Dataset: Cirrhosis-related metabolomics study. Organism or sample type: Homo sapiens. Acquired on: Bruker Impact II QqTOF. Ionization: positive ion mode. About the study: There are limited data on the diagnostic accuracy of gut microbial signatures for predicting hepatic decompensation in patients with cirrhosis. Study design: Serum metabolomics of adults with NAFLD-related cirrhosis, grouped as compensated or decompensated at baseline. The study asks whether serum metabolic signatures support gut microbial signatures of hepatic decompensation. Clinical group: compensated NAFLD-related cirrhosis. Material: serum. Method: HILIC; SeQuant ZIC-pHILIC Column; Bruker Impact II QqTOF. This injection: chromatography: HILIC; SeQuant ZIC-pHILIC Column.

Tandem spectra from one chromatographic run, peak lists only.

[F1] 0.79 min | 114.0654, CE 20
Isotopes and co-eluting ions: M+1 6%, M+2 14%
VERY STRONG (> 70 %) at m/z 114.0661,70.0651.

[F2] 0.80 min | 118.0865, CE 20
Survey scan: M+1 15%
VERY STRONG (> 70 %) at m/z 72.0813.

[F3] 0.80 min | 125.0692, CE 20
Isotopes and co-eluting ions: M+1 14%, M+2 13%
VERY STRONG (> 70 %) at m/z 84.0453.

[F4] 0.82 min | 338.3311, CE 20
VERY STRONG (> 70 %) at m/z 90.0547.

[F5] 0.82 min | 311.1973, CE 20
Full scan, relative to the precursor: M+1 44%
VERY STRONG (> 70 %) at m/z 91.0540.
MEDIUM (10–30 %) at m/z 149.0225.

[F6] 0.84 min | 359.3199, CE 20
VERY STRONG (> 70 %) at m/z 163.0733.

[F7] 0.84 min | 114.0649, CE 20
VERY STRONG (> 70 %) at m/z 114.0665,70.0652.

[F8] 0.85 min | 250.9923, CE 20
VERY STRONG (> 70 %) at m/z 223.9763.
STRONG (30–70 %) at m/z 241.9872,196.9654.

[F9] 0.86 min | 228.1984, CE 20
VERY STRONG (> 70 %) at m/z 95.0860.
STRONG (30–70 %) at m/z 81.0701.

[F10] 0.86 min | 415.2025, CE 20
VERY STRONG (> 70 %) at m/z 119.0857.

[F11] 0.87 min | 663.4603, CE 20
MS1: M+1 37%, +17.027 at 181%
VERY STRONG (> 70 %) at m/z 663.4586.

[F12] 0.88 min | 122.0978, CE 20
VERY STRONG (> 70 %) at m/z 122.0968.
